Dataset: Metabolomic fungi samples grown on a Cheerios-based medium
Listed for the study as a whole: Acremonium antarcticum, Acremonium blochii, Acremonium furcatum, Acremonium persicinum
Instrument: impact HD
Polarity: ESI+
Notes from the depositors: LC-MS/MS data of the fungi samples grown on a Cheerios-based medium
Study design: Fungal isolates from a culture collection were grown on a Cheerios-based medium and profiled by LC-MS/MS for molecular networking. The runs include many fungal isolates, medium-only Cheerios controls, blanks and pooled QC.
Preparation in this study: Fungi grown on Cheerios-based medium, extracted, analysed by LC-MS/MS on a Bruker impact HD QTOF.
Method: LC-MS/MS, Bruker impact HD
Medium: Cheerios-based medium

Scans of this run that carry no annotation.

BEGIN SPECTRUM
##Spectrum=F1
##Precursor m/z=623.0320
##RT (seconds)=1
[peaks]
623.031 988
559.017 59
558.017 388
541.010 140
540.005 1000
478.989 55
477.990 445
475.993 264
457.982 87
455.988 235
415.974 141
413.979 194
395.966 46
393.969 307
353.955 62
351.958 134
331.954 145
329.954 53
291.939 54
289.943 85
287.947 59
125.990 48
END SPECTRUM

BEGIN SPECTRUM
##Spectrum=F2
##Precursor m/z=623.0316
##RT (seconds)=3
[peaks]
623.032 1000
558.016 261
541.006 96
540.007 827
477.988 310
475.994 169
455.987 163
415.973 97
413.974 81
393.972 171
351.958 56
331.956 73
289.941 66
END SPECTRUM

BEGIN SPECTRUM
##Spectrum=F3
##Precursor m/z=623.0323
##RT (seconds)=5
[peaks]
623.033 1000
559.022 51
558.017 239
541.009 127
540.006 914
478.985 48
477.991 334
475.995 211
457.985 74
455.988 170
415.972 115
413.975 113
393.971 173
351.960 65
331.953 104
287.946 49
274.933 46
END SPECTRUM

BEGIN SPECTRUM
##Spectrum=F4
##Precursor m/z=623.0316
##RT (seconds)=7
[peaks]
623.032 1000
558.016 248
541.007 81
540.006 741
478.992 46
477.990 324
475.993 186
457.982 62
455.987 133
415.974 131
413.978 121
395.967 45
393.970 164
373.962 43
353.955 40
351.960 63
331.953 76
289.946 43
287.948 37
274.932 38
269.937 37
END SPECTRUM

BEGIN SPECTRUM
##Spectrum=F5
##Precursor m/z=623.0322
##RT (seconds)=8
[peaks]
623.032 1000
559.018 38
558.016 284
541.011 94
540.006 748
478.990 50
477.990 306
475.992 177
455.989 134
415.972 99
413.977 95
393.970 151
351.959 58
331.956 72
329.958 38
289.942 39
END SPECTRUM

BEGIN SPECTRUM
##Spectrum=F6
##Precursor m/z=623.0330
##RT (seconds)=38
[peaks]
623.033 1000
558.016 282
541.008 138
540.006 838
478.985 47
477.990 259
475.994 199
457.980 42
455.989 148
415.974 83
413.977 104
393.971 174
351.960 94
331.953 90
309.953 43
289.942 42
END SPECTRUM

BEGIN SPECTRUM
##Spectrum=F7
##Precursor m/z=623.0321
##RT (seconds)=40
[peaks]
623.033 1000
558.017 257
541.009 131
540.007 832
477.988 302
475.992 167
457.983 52
455.986 131
415.972 111
413.978 99
393.971 141
351.960 74
331.955 99
290.927 43
289.943 41
269.936 40
END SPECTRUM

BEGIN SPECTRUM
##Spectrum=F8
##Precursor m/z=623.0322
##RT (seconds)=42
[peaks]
623.032 1000
558.017 268
541.009 118
540.006 908
478.988 39
477.990 302
475.993 155
457.981 44
455.988 146
416.956 39
415.973 121
413.977 142
393.969 161
373.965 46
353.952 41
351.961 104
331.953 107
289.938 53
125.991 48
END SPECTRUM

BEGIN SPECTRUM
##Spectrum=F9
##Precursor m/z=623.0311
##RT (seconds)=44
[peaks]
623.032 1000
559.018 38
558.018 273
541.007 85
540.006 817
477.991 290
475.993 149
455.987 158
415.970 82
413.977 123
393.970 170
351.959 44
331.954 70
289.941 40
END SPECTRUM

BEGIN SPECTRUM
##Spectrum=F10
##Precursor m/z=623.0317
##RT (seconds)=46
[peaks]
623.032 1000
558.016 285
541.008 69
540.005 884
477.990 287
475.990 175
457.980 56
455.989 134
415.973 99
413.977 135
393.973 163
353.953 42
351.960 98
331.953 99
290.926 38
289.943 54
287.947 48
END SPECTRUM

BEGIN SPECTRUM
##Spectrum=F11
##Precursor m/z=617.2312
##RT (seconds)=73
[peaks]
558.013 231
540.007 1000
477.989 393
475.993 218
457.990 71
455.988 204
415.972 129
413.975 155
411.973 93
393.969 189
371.969 47
345.020 47
337.104 47
336.950 47
331.954 118
329.953 65
321.238 70
321.115 228
320.109 851
289.942 118
287.948 92
125.995 76
END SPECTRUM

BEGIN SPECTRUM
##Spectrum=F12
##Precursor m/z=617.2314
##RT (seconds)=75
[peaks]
558.016 242
540.007 928
477.985 245
475.991 210
457.985 67
455.986 158
415.973 162
413.972 97
393.972 180
353.952 71
351.965 49
331.960 55
329.959 42
322.128 55
321.162 49
321.112 154
320.111 1000
317.170 60
302.099 113
291.933 46
269.937 52
125.987 44
END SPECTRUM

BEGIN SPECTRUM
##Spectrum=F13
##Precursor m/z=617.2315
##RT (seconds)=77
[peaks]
558.018 155
540.006 496
477.988 201
475.997 88
457.986 57
455.987 74
415.970 62
393.972 62
321.113 133
320.111 1000
302.101 161
289.944 46
END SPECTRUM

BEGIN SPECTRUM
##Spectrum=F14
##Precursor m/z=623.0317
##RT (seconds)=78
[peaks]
623.033 1000
559.016 39
558.015 282
541.010 114
540.006 835
478.987 46
477.989 269
475.995 166
457.980 52
455.988 151
415.973 119
413.977 103
393.969 112
353.956 39
351.961 82
331.952 92
289.943 55
287.946 41
END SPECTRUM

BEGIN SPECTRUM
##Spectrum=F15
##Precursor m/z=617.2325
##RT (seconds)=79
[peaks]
558.018 132
540.007 380
477.988 117
475.996 59
455.986 67
415.975 79
413.976 44
393.971 102
321.117 187
320.110 1000
302.101 80
289.944 43
271.079 47
END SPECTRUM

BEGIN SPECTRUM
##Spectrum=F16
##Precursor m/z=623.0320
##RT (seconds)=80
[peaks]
623.031 1000
558.016 271
541.008 65
540.005 760
478.979 39
477.990 283
475.992 146
455.986 122
415.971 112
413.976 102
393.969 167
353.954 45
351.959 57
331.950 79
309.951 35
291.937 42
289.943 61
END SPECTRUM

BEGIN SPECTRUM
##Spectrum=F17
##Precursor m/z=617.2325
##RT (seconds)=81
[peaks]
558.018 425
540.007 1000
519.988 60
493.998 58
477.988 336
475.994 271
455.985 303
415.969 76
413.975 119
393.965 250
391.973 67
373.957 59
357.040 86
351.961 86
338.124 83
331.950 132
322.121 66
321.116 210
320.112 888
302.100 210
292.922 76
167.998 57
END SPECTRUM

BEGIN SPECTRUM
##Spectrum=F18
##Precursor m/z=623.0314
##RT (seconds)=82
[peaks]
623.032 1000
558.018 291
541.009 98
540.006 876
478.989 46
477.990 353
475.993 207
457.983 60
455.988 157
415.973 108
413.976 97
393.970 198
353.955 49
351.959 83
331.953 107
289.941 54
END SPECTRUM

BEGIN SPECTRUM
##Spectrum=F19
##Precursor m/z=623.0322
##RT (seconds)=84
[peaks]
623.031 1000
558.018 307
541.013 88
540.005 858
478.985 55
477.988 306
475.992 197
457.985 42
455.986 173
415.972 126
413.976 103
395.964 42
393.969 168
353.956 74
351.960 60
331.952 98
290.930 40
289.942 60
269.934 48
END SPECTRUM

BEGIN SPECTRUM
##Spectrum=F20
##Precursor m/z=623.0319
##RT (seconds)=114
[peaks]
623.032 1000
559.024 44
558.014 307
541.011 120
540.006 878
477.989 380
475.992 186
457.979 41
455.986 194
415.972 120
413.975 115
393.969 178
373.964 54
353.955 59
351.957 72
331.954 77
329.959 50
290.926 40
289.944 45
END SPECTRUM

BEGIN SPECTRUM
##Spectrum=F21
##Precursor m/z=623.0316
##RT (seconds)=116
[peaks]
623.032 1000
558.015 256
541.006 98
540.006 842
478.984 41
477.989 330
475.993 184
457.985 49
455.986 141
415.971 108
413.975 97
393.971 190
353.953 38
351.961 74
331.953 70
289.944 56
END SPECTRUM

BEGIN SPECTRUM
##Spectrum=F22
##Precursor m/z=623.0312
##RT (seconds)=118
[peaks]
623.032 1000
559.015 48
558.014 294
541.009 98
540.005 904
478.986 46
477.988 363
475.994 181
457.984 81
455.986 107
415.970 132
413.978 142
395.965 44
393.970 177
351.959 65
331.953 91
289.944 41
287.947 39
269.935 42
END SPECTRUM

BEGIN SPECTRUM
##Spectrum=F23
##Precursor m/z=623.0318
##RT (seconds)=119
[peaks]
623.032 1000
559.018 38
558.016 288
541.010 82
540.006 826
478.993 45
477.991 385
475.992 189
457.986 42
455.986 136
415.972 105
413.975 113
393.970 186
353.960 38
351.959 63
331.952 107
329.956 44
291.939 40
290.925 55
289.942 50
287.946 44
125.992 39
END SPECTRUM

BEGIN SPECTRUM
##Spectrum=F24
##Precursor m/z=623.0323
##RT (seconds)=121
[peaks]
623.033 1000
558.017 218
541.007 96
540.005 812
478.986 40
477.989 299
475.992 192
457.985 61
455.988 188
415.975 97
413.978 125
395.967 45
393.971 178
353.960 39
351.959 68
331.954 103
289.945 43
287.946 41
END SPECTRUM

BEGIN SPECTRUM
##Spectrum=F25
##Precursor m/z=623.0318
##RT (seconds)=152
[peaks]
623.032 1000
558.015 282
541.007 69
540.006 729
477.990 262
475.997 164
457.984 39
455.986 118
415.973 103
413.977 64
393.971 160
351.960 69
331.952 76
END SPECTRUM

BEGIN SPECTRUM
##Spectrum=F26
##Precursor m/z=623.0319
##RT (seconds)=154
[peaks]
623.033 1000
559.018 41
558.016 255
541.009 80
540.005 841
477.991 255
475.992 170
457.982 41
455.989 137
415.972 93
413.980 110
393.969 138
351.961 76
331.954 75
289.945 44
END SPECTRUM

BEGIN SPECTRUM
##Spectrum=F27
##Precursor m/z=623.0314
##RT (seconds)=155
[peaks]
623.033 1000
559.021 58
558.017 268
541.007 93
540.007 897
478.988 43
477.987 314
475.993 210
457.979 40
455.986 151
415.971 80
413.975 108
393.971 185
351.962 50
333.951 40
331.953 91
289.943 55
269.939 50
END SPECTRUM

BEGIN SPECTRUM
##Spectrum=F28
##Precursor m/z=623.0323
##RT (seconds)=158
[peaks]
623.031 1000
559.015 41
558.015 207
541.011 96
540.006 666
477.988 333
475.990 145
457.983 45
455.987 144
415.972 85
413.979 88
393.970 122
351.962 39
331.954 76
309.130 40
290.928 40
289.945 43
END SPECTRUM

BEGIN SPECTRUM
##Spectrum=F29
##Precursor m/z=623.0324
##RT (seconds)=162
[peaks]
623.032 1000
558.015 274
541.006 92
540.005 764
477.988 236
475.993 143
457.978 50
455.986 109
415.970 139
413.977 85
393.973 163
373.962 48
353.960 47
351.956 55
331.954 46
309.134 36
289.940 43
END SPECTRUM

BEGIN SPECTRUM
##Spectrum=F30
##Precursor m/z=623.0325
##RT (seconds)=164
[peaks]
623.032 1000
558.018 221
541.009 115
540.006 759
477.988 319
475.993 174
457.984 37
455.985 146
415.971 78
413.976 98
393.973 153
353.957 41
351.960 38
331.955 75
289.944 60
END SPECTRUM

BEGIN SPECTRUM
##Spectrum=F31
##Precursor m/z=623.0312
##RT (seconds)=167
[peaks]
623.032 1000
559.024 45
558.018 251
541.007 78
540.005 855
477.986 272
475.994 154
457.987 55
455.987 129
415.972 95
413.978 84
393.970 186
353.955 47
351.959 62
341.042 82
331.953 96
289.943 54
END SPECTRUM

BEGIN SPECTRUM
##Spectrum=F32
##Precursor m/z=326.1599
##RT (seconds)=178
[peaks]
234.112 85
204.097 130
203.094 1000
202.086 204
189.073 43
188.070 281
185.083 63
175.098 44
160.075 132
133.064 64
END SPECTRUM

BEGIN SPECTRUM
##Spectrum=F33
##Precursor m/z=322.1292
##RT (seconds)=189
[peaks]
276.996 93
274.999 245
259.990 109
257.996 270
229.005 75
219.088 108
206.034 46
203.091 64
202.086 48
170.061 43
166.068 50
165.066 1000
164.025 71
161.059 127
159.079 53
133.064 129
132.056 61
119.072 126
118.065 72
115.053 48
105.068 47
82.945 60
END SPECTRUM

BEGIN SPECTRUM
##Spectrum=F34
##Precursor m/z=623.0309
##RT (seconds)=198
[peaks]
623.033 1000
559.018 38
558.014 286
541.009 108
540.006 852
478.988 50
477.988 283
475.993 172
457.984 61
455.987 211
415.974 154
413.977 108
393.970 211
353.955 56
351.961 75
331.954 86
290.926 48
289.943 60
END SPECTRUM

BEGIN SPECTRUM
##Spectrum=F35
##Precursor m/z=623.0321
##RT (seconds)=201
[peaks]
623.033 1000
559.022 39
558.016 259
541.008 118
540.007 770
477.990 269
475.995 175
457.985 49
455.986 123
415.974 115
413.975 106
393.971 160
351.961 47
331.954 77
323.148 47
289.947 46
END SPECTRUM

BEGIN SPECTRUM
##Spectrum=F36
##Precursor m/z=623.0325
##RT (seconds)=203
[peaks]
623.032 1000
558.016 259
541.008 94
540.006 882
478.987 57
477.990 357
475.994 150
455.987 115
415.973 92
413.974 83
393.968 122
351.961 55
331.951 106
289.942 42
END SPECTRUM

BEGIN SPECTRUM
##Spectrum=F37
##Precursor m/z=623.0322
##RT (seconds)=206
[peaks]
623.032 1000
559.018 44
558.016 282
541.011 122
540.006 895
477.989 289
475.993 192
457.987 52
455.989 182
415.971 97
413.973 76
393.968 172
366.182 109
351.961 56
331.955 92
289.942 87
END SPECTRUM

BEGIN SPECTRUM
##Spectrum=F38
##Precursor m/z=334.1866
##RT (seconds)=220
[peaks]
332.171 76
319.117 222
301.109 395
283.094 113
273.112 331
269.077 59
259.097 57
245.079 55
232.113 129
219.063 54
206.053 51
205.049 799
193.049 542
177.054 62
175.039 1000
165.055 54
149.058 56
147.044 117
123.078 62
119.049 149
97.065 64
95.050 76
END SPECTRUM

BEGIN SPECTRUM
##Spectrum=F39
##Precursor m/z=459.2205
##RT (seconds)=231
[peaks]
417.191 138
208.068 90
207.065 1000
177.054 70
END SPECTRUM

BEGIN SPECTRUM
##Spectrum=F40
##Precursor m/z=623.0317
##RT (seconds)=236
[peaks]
623.033 1000
558.015 221
541.008 90
540.006 770
477.990 254
475.993 148
457.984 60
455.985 114
415.974 97
413.975 88
393.970 181
351.959 61
331.955 73
329.959 49
320.044 41
304.051 81
289.943 58
269.938 40
END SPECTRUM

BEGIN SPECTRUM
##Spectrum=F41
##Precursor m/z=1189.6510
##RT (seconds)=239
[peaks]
1189.650 1000
1004.559 8
1003.572 43
985.573 8
743.465 11
730.407 13
666.337 9
655.410 8
631.324 12
607.313 9
518.240 26
448.206 12
381.072 11
344.171 13
251.080 13
240.132 11
159.090 9
123.080 17
END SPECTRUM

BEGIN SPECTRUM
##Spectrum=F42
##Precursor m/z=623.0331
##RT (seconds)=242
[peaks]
623.031 1000
559.018 57
558.018 219
541.003 55
540.006 852
477.991 251
475.994 152
455.986 143
415.970 85
413.976 86
395.968 40
393.971 123
353.955 36
351.960 88
331.954 69
289.942 43
END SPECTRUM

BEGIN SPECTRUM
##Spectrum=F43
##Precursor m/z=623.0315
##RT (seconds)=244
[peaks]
623.033 1000
558.015 290
541.009 70
540.006 787
478.990 40
477.989 331
475.992 154
457.987 44
455.987 160
415.974 92
413.974 89
393.969 150
351.962 68
331.954 60
289.944 45
END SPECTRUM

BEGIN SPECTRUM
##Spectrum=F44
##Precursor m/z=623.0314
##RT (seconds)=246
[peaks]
623.032 1000
558.017 277
541.009 117
540.005 797
494.002 45
478.990 62
477.988 307
475.996 149
457.986 58
455.986 157
415.975 75
413.977 124
393.972 173
351.957 50
331.952 76
289.946 62
END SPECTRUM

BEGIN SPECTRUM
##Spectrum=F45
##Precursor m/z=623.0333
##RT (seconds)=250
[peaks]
623.033 1000
558.017 227
541.012 110
540.006 711
477.988 255
475.995 163
461.405 47
460.400 85
455.988 160
442.390 41
424.380 38
415.973 100
413.979 106
395.969 43
393.972 127
351.959 39
331.954 43
329.960 53
289.942 38
287.947 45
END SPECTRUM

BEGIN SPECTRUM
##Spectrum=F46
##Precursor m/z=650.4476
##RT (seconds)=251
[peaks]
650.449 746
632.440 54
606.458 75
489.399 247
488.396 820
486.386 76
470.385 256
445.407 72
444.408 278
427.398 93
426.394 379
403.400 59
402.395 175
385.387 62
384.384 331
382.367 56
367.376 283
366.373 1000
364.356 66
349.363 128
348.362 405
95.083 59
END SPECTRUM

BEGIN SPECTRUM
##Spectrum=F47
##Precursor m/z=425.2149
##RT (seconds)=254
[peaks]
380.171 48
376.168 50
363.177 51
322.140 54
295.144 51
237.107 79
209.081 48
205.077 44
195.098 54
189.053 49
181.086 45
179.066 58
166.057 130
165.054 1000
159.090 167
123.080 115
123.042 92
120.081 51
117.068 43
109.102 55
107.085 48
97.064 75
END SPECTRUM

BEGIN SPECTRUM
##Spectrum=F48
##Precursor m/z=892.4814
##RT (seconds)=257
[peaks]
636.343 67
635.341 201
516.282 67
446.249 51
445.245 227
378.208 51
377.208 213
352.189 72
349.212 132
285.164 60
284.160 317
259.152 179
258.149 1000
134.095 52
END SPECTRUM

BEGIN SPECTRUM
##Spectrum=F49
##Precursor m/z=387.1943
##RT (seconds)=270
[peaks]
387.194 52
332.132 64
331.131 443
276.071 43
275.069 112
255.119 68
231.079 76
197.076 47
195.101 54
193.027 62
183.062 72
176.020 127
175.015 1000
149.098 42
149.025 52
147.117 45
143.115 60
137.058 82
123.081 102
111.079 66
97.064 55
83.048 55
END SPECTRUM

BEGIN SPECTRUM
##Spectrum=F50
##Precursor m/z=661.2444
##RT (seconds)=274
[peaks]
629.223 81
628.223 209
627.221 607
626.225 461
625.224 1000
616.221 41
615.222 137
614.226 86
613.223 239
597.210 48
595.214 69
405.040 54
END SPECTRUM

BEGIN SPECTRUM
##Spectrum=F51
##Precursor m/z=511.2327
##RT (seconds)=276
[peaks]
353.135 178
352.129 757
338.115 246
313.118 250
310.116 606
267.114 226
259.070 391
255.076 1000
244.098 160
241.061 266
240.102 334
228.094 215
227.082 872
215.082 183
213.063 230
210.089 164
202.083 170
201.077 286
200.072 465
199.088 567
191.058 481
173.083 275
END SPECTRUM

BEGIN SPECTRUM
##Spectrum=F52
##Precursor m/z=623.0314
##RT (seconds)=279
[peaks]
623.032 1000
559.017 41
558.018 232
541.005 67
540.006 861
477.988 275
475.994 162
457.980 64
455.989 161
415.972 131
413.974 106
395.963 43
393.970 132
353.959 47
351.960 84
331.956 54
290.925 48
289.942 58
269.933 43
123.081 56
123.040 48
END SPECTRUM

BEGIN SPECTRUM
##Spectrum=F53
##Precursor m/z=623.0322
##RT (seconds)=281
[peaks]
623.032 1000
559.024 55
558.015 368
541.010 118
540.006 768
495.996 39
477.988 296
475.993 165
457.985 41
455.987 146
415.974 103
413.979 100
393.970 150
353.954 55
351.958 78
331.956 107
289.946 68
287.945 44
123.042 58
END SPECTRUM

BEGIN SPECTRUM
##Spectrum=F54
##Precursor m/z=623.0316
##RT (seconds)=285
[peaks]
623.032 1000
558.017 268
541.009 78
540.005 788
477.991 208
475.994 156
457.989 66
455.988 155
415.970 116
413.975 62
393.970 183
353.960 36
351.959 70
331.953 57
291.939 36
290.925 41
289.942 52
123.080 40
123.042 48
105.070 34
97.066 37
END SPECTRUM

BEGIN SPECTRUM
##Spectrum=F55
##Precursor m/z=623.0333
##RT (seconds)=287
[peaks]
623.033 1000
559.025 46
558.018 241
541.006 104
540.007 899
478.997 43
477.988 255
476.998 42
475.994 204
455.987 167
415.972 139
413.976 139
393.970 184
391.975 39
371.967 62
353.957 46
351.960 68
331.955 137
289.946 48
287.949 47
137.058 54
123.041 58
END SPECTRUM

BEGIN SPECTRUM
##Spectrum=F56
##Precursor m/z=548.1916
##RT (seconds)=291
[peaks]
548.192 439
532.169 380
531.165 1000
513.156 251
464.094 299
452.098 374
449.088 297
438.082 992
433.095 519
431.081 461
421.056 749
407.079 346
393.061 816
375.051 246
365.067 308
363.089 267
339.085 264
335.091 585
263.114 341
238.121 728
160.074 394
123.081 246
END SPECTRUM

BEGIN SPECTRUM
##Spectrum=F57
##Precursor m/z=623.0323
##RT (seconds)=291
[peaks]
623.032 1000
558.018 268
541.007 105
540.006 766
539.208 49
477.989 303
475.992 142
457.979 44
455.991 97
453.170 41
415.973 113
413.978 91
393.974 141
367.139 111
351.961 79
331.952 59
289.945 52
287.948 43
281.100 100
155.069 53
END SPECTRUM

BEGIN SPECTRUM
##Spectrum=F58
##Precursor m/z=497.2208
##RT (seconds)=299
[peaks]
480.369 104
237.151 95
236.149 1000
184.072 100
END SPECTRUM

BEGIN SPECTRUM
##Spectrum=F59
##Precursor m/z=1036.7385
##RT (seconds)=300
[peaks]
1036.737 1000
847.604 42
762.537 56
651.458 40
650.449 125
649.457 168
566.412 32
565.407 60
564.396 129
495.256 33
281.092 34
280.225 143
267.119 48
255.120 40
239.095 35
235.131 42
199.094 35
181.082 42
169.086 36
137.097 33
123.041 47
97.063 47
END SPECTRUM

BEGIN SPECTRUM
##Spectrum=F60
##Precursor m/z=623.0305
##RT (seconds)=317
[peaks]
623.032 1000
558.014 207
541.011 109
540.005 906
478.983 38
477.988 310
475.994 123
457.983 41
455.988 149
415.972 104
413.979 101
393.971 125
353.955 64
352.945 65
351.962 52
331.950 61
315.230 109
237.106 39
123.040 41
END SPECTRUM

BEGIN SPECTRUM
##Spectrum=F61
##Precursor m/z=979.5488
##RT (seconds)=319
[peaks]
912.521 96
842.483 92
841.484 227
756.427 94
639.389 110
638.387 354
601.336 105
543.301 108
542.297 325
539.315 117
516.282 226
446.248 211
445.245 766
397.245 105
361.199 102
360.193 454
346.175 470
335.179 153
334.176 1000
318.181 119
259.144 109
199.107 139
END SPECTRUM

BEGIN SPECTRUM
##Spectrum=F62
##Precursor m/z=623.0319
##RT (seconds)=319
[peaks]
623.032 1000
558.015 264
541.004 84
540.005 922
478.988 47
477.987 304
475.994 152
455.988 193
415.973 76
413.977 167
395.968 61
393.971 215
353.955 49
351.959 75
331.954 82
289.945 61
123.080 39
END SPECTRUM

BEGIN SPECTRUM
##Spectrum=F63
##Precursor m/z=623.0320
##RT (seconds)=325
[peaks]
623.031 1000
558.016 281
541.008 108
540.006 822
477.988 287
475.991 148
457.979 59
455.990 112
415.971 105
413.977 118
395.968 43
393.968 217
351.962 62
333.949 44
331.954 64
289.941 52
137.056 48
123.044 44
END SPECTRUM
